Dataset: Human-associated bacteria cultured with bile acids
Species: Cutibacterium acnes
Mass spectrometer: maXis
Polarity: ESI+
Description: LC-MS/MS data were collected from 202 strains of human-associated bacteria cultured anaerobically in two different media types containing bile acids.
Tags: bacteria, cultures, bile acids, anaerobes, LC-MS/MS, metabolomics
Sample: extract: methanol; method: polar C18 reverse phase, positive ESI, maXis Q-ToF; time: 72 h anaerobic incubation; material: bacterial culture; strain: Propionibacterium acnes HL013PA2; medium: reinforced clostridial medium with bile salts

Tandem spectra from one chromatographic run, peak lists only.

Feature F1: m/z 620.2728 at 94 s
269.9374 4
289.9454 8
329.9599 4
331.9549 10
349.9681 4
351.9619 10
354.9413 5
393.9712 20
413.9813 16
415.9719 19
455.9888 17
457.9821 5
475.9929 22
477.9907 36
540.0057 100
541.0065 10
558.0150 31

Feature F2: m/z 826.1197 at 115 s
188.0709 38
189.0749 6
205.0985 13
622.0284 100
623.0308 12

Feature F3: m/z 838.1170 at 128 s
197.1422 7
229.0863 5
230.1229 8
277.1155 7
289.1246 9
345.2556 6
394.4288 10
432.2512 6
454.5067 6
459.1231 6
485.4365 7
506.1303 9
538.0089 9
572.2081 8
573.5352 6
573.9058 6
644.0141 100
645.0041 22
650.3092 6
660.4461 6
835.4239 14
836.3967 18

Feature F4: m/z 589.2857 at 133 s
171.0762 6
173.1295 13
187.1084 100
188.1120 12
198.0870 8
202.0826 61
203.0848 8
257.1220 11
258.1174 6
259.1060 16
268.0938 22
275.1335 6
285.1193 99
286.1073 23
286.1758 6
303.1307 61
304.1168 10
356.2000 7
357.1790 12
358.1670 9
366.1791 6
384.1900 13

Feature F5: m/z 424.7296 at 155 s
86.0960 9
136.0755 8
150.0609 7
153.0673 4
169.1320 6
183.1505 10
185.1663 15
213.1592 5
214.1225 4
215.1393 100
216.1395 6
217.1336 11
229.1551 86
230.1590 13
247.1089 8
250.1196 9
292.1419 6
322.1518 6
340.1608 4
358.1738 11

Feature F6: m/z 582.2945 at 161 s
86.0956 20
120.0791 14
127.0861 16
133.0612 7
136.0743 8
155.0811 17
169.1347 10
197.1298 9
213.0875 17
215.1391 100
216.1426 9
229.1562 17
230.1142 84
231.1183 12
272.1626 34
357.2156 14
370.1440 8
382.1448 6
400.1478 11
499.1832 12
516.2274 7
529.1924 26

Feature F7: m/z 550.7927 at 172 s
116.0707 5
133.0608 7
136.0751 16
155.0816 9
183.1500 15
213.0878 18
217.1350 15
230.1138 100
231.1174 11
235.1441 16
240.1713 5
245.1296 12
252.1355 11
261.1225 5
263.1394 11
337.2242 32
338.2269 5
360.1920 5
365.2191 24
366.2234 6
399.2049 8
439.1941 7

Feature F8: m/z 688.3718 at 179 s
86.0967 8
133.0585 5
183.1522 6
213.0841 6
213.1265 6
215.1416 7
229.1561 23
230.1131 100
231.1180 9
245.1257 5
291.1761 5
293.1879 6
303.1630 4
337.2244 17
365.2254 11
366.2274 5
393.2563 5
484.2390 8
609.3400 7
610.3385 4

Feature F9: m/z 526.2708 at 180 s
127.0873 8
155.0815 11
180.1024 9
183.1497 8
216.1236 15
217.1336 24
229.1551 100
230.1597 13
245.1285 21
286.1768 12
313.1546 16
341.1498 19
343.1657 27
353.1491 7
361.1763 17
371.1604 19
379.1894 6
383.2292 18
389.1734 10
399.2001 23
400.2076 11
438.2008 6

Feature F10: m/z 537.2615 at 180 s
127.0849 24
130.0640 21
136.0775 50
182.1169 32
214.0847 22
216.1238 89
244.0979 24
262.1089 45
277.1626 20
313.1541 100
314.1588 57
315.1773 52
343.1591 26
361.1750 88
362.1733 34
371.1589 24
389.1746 30
495.2432 51
495.7472 36
496.2361 23
510.2456 24
510.7434 21

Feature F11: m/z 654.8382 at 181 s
198.1126 24
216.1256 49
227.1062 24
244.1340 14
249.1604 38
251.1742 20
277.1520 15
279.1751 29
297.1834 72
298.1880 20
307.1656 21
315.1891 36
325.1766 27
333.2004 14
360.1964 20
426.2198 15
426.7204 22
474.7410 100
475.2441 36
612.8198 18
627.8210 13
636.8286 13

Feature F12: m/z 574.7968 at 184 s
116.0722 100
120.0796 27
155.0819 20
164.1057 15
169.1331 24
183.1491 30
189.0868 22
197.1316 19
216.1252 16
217.1374 22
229.1579 18
233.1644 19
326.1726 17
337.2208 45
341.1510 33
343.1652 50
365.2184 18
371.1589 24
399.2024 60
403.7004 18
407.1876 19
546.7485 17

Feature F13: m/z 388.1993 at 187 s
171.1503 100
172.1511 14
195.1141 13
197.1282 18
199.1436 25
282.0755 14
297.1415 18
298.1413 16
311.1439 21
320.1472 24
345.6875 14
346.6733 20
360.1559 15
360.6744 20
361.6649 21
362.1560 13
366.1006 12
368.6731 46
369.1797 29
381.6889 12
384.6656 28
385.6735 12

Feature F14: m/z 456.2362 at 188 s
120.0796 7
136.0759 100
183.1535 5
217.1293 7
229.1587 7
235.1424 20
319.6556 5
325.1665 5
325.6702 4
383.2319 12
405.2150 9
406.2142 5
439.2036 6

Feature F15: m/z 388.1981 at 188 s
120.0811 30
169.1297 11
171.1485 100
172.1526 25
197.1297 25
198.1122 11
273.0904 17
291.1383 12
298.1444 12
313.1561 13
315.0205 12
320.1421 26
338.1629 21
359.6726 18
360.1628 14
361.6732 13
366.0928 13
368.6708 54
369.1669 49
369.6696 15
375.6604 17
386.1743 14

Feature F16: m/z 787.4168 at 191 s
86.0958 23
87.0998 9
169.1353 8
195.0778 14
197.1263 11
213.0862 11
230.1126 65
245.1152 100
246.1132 21
314.1411 9
331.1613 38
397.2455 9
506.2567 10
583.1995 8
622.3334 18
625.3561 11
656.3705 11
673.3627 13
725.8697 9
752.3553 9
779.4066 14
787.4186 23

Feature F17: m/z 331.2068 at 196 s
81.0685 14
86.9901 14
95.0877 18
97.0092 19
98.0946 17
111.0459 16
111.0798 20
137.0402 16
140.1102 20
175.1529 18
176.0128 15
188.0739 28
210.1857 100
211.1887 50
223.1527 27
251.1442 37
268.1745 64
269.1762 32
270.1837 15
286.1789 18
314.1849 28
331.2019 28

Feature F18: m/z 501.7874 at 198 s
86.0973 33
136.0768 49
155.0772 11
185.1663 62
213.1611 14
217.1341 29
229.1546 100
230.1603 13
233.1311 11
245.1305 30
261.1209 17
268.1706 17
286.1728 20
287.1891 12
358.2214 13
359.2065 9
365.2095 10
380.2021 8
383.2304 49
384.2395 10
399.2042 24
408.1896 15

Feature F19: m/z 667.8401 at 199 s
120.0803 19
157.0650 15
181.0974 16
196.1230 14
233.1431 13
244.1278 60
281.2305 15
283.1433 13
330.1885 13
341.1817 100
351.2074 14
367.2109 17
391.2376 16
398.6586 14
483.7640 14
504.8607 14
526.2712 15
528.0217 15
530.7386 16
596.3853 16
612.0962 15
621.1719 15

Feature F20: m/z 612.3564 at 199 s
86.0959 21
171.1488 26
199.1088 57
199.1474 100
226.1191 11
227.1010 30
245.1166 50
251.1424 14
286.1849 13
295.1901 19
296.2030 22
321.2339 12
342.1743 16
344.1813 64
345.1887 21
358.2199 20
427.2583 13
455.2668 24
554.3405 19
583.3254 72
584.3293 12
585.3333 16

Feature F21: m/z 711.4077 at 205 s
86.0954 12
199.1081 16
227.1031 38
242.1494 7
245.1194 8
247.1318 12
298.1779 14
326.1724 7
342.1846 8
344.1832 100
345.1830 10
383.2275 7
397.2572 15
428.2200 21
454.2273 9
455.2690 13
468.3194 8
496.3096 29
497.3185 11
583.3246 35
584.3185 15
585.3399 7

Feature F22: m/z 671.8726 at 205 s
120.0819 11
169.1315 73
170.1414 12
197.1287 80
198.1324 14
227.0992 8
244.1303 11
296.1979 100
297.2052 15
322.1427 8
341.1811 8
344.1787 16
367.2691 16
373.1516 9
385.0502 11
395.2644 45
417.2455 12
474.7357 11
492.3336 8
500.2865 11
583.3156 9
671.8763 35

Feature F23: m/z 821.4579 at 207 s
200.1392 37
205.1297 19
215.1400 16
228.1333 16
230.1138 18
233.1251 15
263.1422 30
344.1880 21
345.1772 18
360.1934 98
361.2020 22
569.3773 15
583.3245 17
586.2590 17
599.8433 18
674.3746 14
707.3901 96
707.8921 100
708.3962 26
712.0870 18
740.9208 14
819.6760 14

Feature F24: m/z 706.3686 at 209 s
169.1436 11
187.1103 14
217.1356 10
230.1137 100
231.1143 11
263.1357 14
365.2207 40
383.2317 29
391.2192 10
411.2265 33
412.2311 11
467.2697 11
512.2820 12
574.2799 15
581.9661 11
583.3167 14
594.3151 14
609.3450 14
610.3419 19
616.7700 13
622.0179 17
644.0042 51

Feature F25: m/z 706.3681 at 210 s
120.0786 22
155.0859 19
155.1204 23
183.1468 21
200.1394 100
230.1102 87
245.1109 34
296.1968 26
308.2005 23
337.2320 32
365.2118 28
383.2270 43
411.2232 71
425.7092 28
478.2585 19
581.3523 20
583.3284 20
594.3126 31
633.0109 20
633.3307 48
633.6631 22
644.0134 43

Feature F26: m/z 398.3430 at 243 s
99.9717 5
115.9586 13
123.9981 4
124.0802 5
139.0430 4
167.0132 5
197.1039 4
202.0391 4
235.0799 6
237.9155 5
245.9372 5
277.6916 6
278.1322 5
289.0765 5
298.9713 5
304.1079 5
331.2196 4
355.9636 4
373.3125 4
387.9347 4
396.3190 5
398.3399 100

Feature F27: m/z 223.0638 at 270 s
91.0556 14
98.9909 16
114.9254 14
120.0824 19
160.9937 13
161.0997 22
162.0514 13
167.9914 13
170.9623 18
175.0279 13
179.0338 11
191.0003 35
192.0019 13
193.0026 18
194.0032 12
196.9675 12
207.0341 100
208.0305 27
209.0132 60
209.1726 11
211.0094 12
219.8473 12

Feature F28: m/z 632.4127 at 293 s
245.1545 5
337.2551 4
355.2637 100
356.2669 24
357.2697 4
373.2748 22
374.2751 5
431.2778 7
447.2428 19
465.2527 25
466.2544 6
483.2633 5

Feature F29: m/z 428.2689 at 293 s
245.1555 5
337.2533 4
355.2643 100
356.2674 29
357.2721 5
373.2751 6
411.2223 5

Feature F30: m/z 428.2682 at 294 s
159.1173 4
199.1479 5
355.2639 100
356.2668 36
357.2706 5
411.2230 6

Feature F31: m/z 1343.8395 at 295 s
431.2774 32
432.2813 8
839.5641 100
840.5684 46
841.5683 16

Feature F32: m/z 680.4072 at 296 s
153.0925 5
271.0919 5
337.2525 9
355.2635 100
356.2638 26
373.2769 41
374.2719 22
410.2547 15
419.2680 7
428.7696 7
437.7815 8
447.2409 5
465.2611 11
597.3765 5
605.8997 5
623.4080 6
624.4113 7
632.4033 15
632.9249 9
634.3977 7
651.8851 11
652.3864 5

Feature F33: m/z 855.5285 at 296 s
195.1498 4
355.2531 5
373.2871 5
414.3026 6
431.2812 20
432.2826 9
447.2441 38
448.2562 12
453.2594 12
465.2559 79
466.2592 16
483.2632 12
485.2742 8
541.2597 5
541.6946 4
633.3762 4
643.8904 4
644.0272 4
651.8796 7
787.8696 6
833.9777 5
855.5292 100

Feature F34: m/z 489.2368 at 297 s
80.9486 30
121.1035 10
133.1038 17
191.1143 11
275.8852 10
337.2609 13
355.2659 9
411.2237 28
429.2325 46
430.2485 20
431.2797 32
432.0987 9
433.2407 50
447.2431 96
448.2494 24
453.2507 20
454.2634 25
456.2543 17
465.2504 100
466.2557 14
483.2653 11
487.2654 12

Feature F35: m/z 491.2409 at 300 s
80.9512 10
136.0940 9
256.9131 10
344.9272 10
354.3207 13
376.9329 11
411.8242 8
429.2335 49
431.2729 17
432.2782 11
434.5015 9
447.2388 49
447.4879 10
453.2581 38
456.4292 8
456.7523 8
465.2523 100
466.2445 19
473.2710 11
479.1177 10
483.2612 8
489.2345 8

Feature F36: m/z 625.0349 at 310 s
477.9895 6
540.0056 14
558.0174 5
622.0287 100
623.0314 15

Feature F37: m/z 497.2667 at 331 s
83.0581 29
124.9876 7
125.0897 7
128.9514 7
158.9449 8
161.0112 10
259.0681 8
277.0730 15
286.9492 6
345.0717 6
350.8147 7
354.8965 7
361.8707 9
361.9300 7
437.1925 100
438.1964 16
453.1359 7
454.2623 10
455.9939 10
472.9936 8
489.1722 8
494.8922 7

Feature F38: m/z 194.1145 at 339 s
84.9603 13
105.0706 11
107.0491 61
108.0526 6
133.0524 7
135.0447 100
136.0496 14
136.9193 8
149.0106 5
151.1219 7
152.0841 8
152.9621 6
168.9240 7
178.0908 6
194.1165 36

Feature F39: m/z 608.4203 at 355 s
339.2690 7
357.2792 100
358.2841 25
403.2700 4
431.2474 13
449.2582 24
450.2618 6
467.2711 11

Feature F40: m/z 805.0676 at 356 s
415.2825 100
416.2861 22
433.2931 16

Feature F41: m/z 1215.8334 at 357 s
431.2558 8
437.2639 8
823.5397 100
824.5435 50
825.5457 15
826.5494 4
829.5570 11

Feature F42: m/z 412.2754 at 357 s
121.1017 7
135.1159 4
147.1158 4
163.1487 5
193.1226 7
201.1696 7
215.1806 13
221.1541 6
229.1958 9
235.1645 4
247.1718 15
261.1865 9
275.1986 12
321.2525 7
339.2672 8
357.2806 100
358.2819 15
395.2285 9
396.2237 6

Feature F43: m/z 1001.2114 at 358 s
357.2832 21
358.2813 5
599.4116 7
608.4213 100
608.9210 92
609.4255 36
609.9163 5
610.4200 6
823.5291 5
824.5491 4

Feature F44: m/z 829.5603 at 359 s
415.2834 7
437.1908 16
437.2646 100
438.2660 38
439.2706 8
757.5068 5
829.5640 12

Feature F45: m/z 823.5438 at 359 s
325.2292 8
336.1786 6
355.2749 6
413.2436 9
415.2831 13
431.2537 32
432.2558 11
433.2762 8
437.2588 55
439.2704 8
449.2559 54
450.2607 15
451.2587 7
467.2655 38
468.2687 16
600.3864 7
600.8723 6
617.3713 7
627.3951 11
628.4191 8
756.3223 6
823.5348 100

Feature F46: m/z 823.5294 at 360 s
226.9510 7
357.2826 7
373.1601 6
410.1903 7
415.2889 11
431.2536 24
437.1843 7
437.2642 60
449.2570 31
450.2608 8
450.3026 10
455.2791 7
468.2763 6
495.2188 7
516.9936 6
607.1989 6
627.3954 13
627.9023 8
683.3407 7
760.5964 6
808.5886 6
823.5397 100

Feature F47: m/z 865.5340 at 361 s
76.0387 6
80.9482 33
82.9442 14
226.9484 10
416.2632 7
433.2968 7
437.2661 27
467.2670 7
473.2411 100
474.2448 11
475.2366 47
476.2402 11
552.2245 5
621.0963 6
640.3477 7
663.1395 6
696.3375 6
823.5612 5
824.5382 10
825.5504 8
850.1323 6
852.4847 6

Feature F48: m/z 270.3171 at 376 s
93.0686 8
100.1109 8
150.1371 9
171.1120 6
184.0824 10
186.2263 21
187.2262 9
192.9128 8
197.1159 12
202.1570 8
225.0490 6
268.1449 7
270.3177 100

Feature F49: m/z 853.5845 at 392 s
174.9531 26
201.1835 7
226.9527 21
258.9584 7
266.9180 7
292.8742 9
336.9256 8
348.9021 7
379.9185 8
381.8102 7
446.9071 10
465.2192 7
490.8118 10
508.8826 11
513.1104 7
514.8928 16
557.1702 7
602.1456 7
670.2449 7
707.1819 8
714.9972 7
853.5826 100

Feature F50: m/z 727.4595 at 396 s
111.8464 6
140.0684 8
210.0453 5
216.9242 5
226.9456 6
250.8784 7
252.8659 8
257.1502 6
264.9326 8
316.9477 7
318.8662 5
354.1192 6
436.1459 5
456.8307 7
472.8250 7
526.2803 6
543.4424 5
546.1987 5
618.7756 6
624.8608 6
687.4594 5
727.4603 100

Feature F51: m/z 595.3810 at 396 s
131.0116 3
171.0777 4
184.8884 12
186.0870 4
198.0283 3
226.9678 4
242.0863 4
252.8791 7
253.8811 3
289.2261 4
312.3188 5
320.8668 4
321.1791 5
347.7878 3
365.1993 3
376.2390 3
463.3556 5
509.2502 3
518.2906 4
559.4020 4
592.3422 9
595.3798 100

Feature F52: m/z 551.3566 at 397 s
89.0606 8
90.9750 7
113.0180 6
174.9538 7
205.1200 12
226.9487 7
227.0643 9
241.1339 11
280.8764 7
298.3420 8
299.3506 7
345.2565 10
345.8663 8
346.7952 13
353.1240 7
437.2420 6
437.2767 8
481.1532 7
494.2871 7
499.8302 11
548.4738 9
551.3528 100

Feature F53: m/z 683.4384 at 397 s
140.0693 5
140.9598 8
149.0436 4
158.9628 6
225.1235 6
233.1098 5
238.9913 4
240.8513 5
253.1131 6
336.9349 4
348.8815 6
352.9108 5
360.8816 5
361.1191 4
404.2839 5
454.7867 4
550.7400 4
579.2424 4
598.1945 5
644.9792 5
679.8862 8
683.4348 100

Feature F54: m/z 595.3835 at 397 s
90.9767 8
184.8894 11
185.8890 3
200.9500 3
201.0998 3
203.9043 5
218.9195 3
226.9543 6
250.2248 3
252.1277 3
252.8779 11
253.8816 4
259.1643 7
271.1531 3
277.2426 2
288.8521 3
321.8723 3
352.9194 3
358.2052 2
431.2784 3
576.2687 3
595.3807 100

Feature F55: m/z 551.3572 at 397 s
128.9516 3
184.8973 3
191.1092 3
193.0845 6
199.0984 6
217.1165 4
225.0547 4
226.9505 4
243.1226 5
281.0165 4
293.1779 3
299.3525 4
311.2121 4
405.2405 3
416.2480 3
432.2167 4
437.2733 3
450.6913 3
519.3345 3
530.2810 4
532.2630 3
551.3580 100

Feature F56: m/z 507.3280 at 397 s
127.1098 9
171.0628 4
184.8741 7
185.8853 3
217.0822 8
223.0090 6
245.9627 5
256.2487 8
261.0403 5
278.1027 3
295.1885 5
347.7866 6
374.2143 4
381.1809 7
421.2339 13
421.3179 5
437.1898 5
437.2753 6
438.2551 3
472.1187 6
488.2822 5
507.3265 100

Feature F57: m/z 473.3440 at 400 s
184.8932 4
195.1061 4
200.9545 34
201.9593 4
226.1040 7
242.1252 5
284.8146 5
297.0462 4
305.1782 6
318.1102 4
331.1091 4
358.2152 4
425.3317 5
465.8380 4
473.3445 100

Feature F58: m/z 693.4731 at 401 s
82.9434 7
184.8882 7
189.0525 7
214.9650 6
216.8954 8
216.9215 30
221.0490 6
226.9596 17
261.1110 6
282.9814 6
306.9189 10
311.2779 7
320.8687 7
350.9950 9
352.8992 9
357.1757 6
367.2668 6
487.2298 8
524.3266 6
673.5153 6
690.4797 6
693.4751 100

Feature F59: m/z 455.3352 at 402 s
111.0794 9
129.0679 7
157.9841 10
184.8909 48
186.8658 7
205.0535 5
252.2011 7
252.8739 5
277.1006 11
283.2626 7
284.2878 5
302.8507 7
343.8526 7
344.1568 9
389.2417 9
397.2411 5
413.2863 7
416.2973 8
431.8611 5
433.2982 5
438.1965 5
455.3333 100

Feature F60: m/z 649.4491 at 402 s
142.9819 6
165.0851 4
174.9520 5
184.8829 4
193.0802 4
195.0108 5
200.9521 12
257.1156 5
264.9213 4
310.8369 5
310.9344 9
313.3357 4
378.8403 5
443.2805 5
447.0771 4
499.1686 4
519.3444 7
549.4951 6
590.2413 4
596.2931 5
646.3027 7
649.4474 100
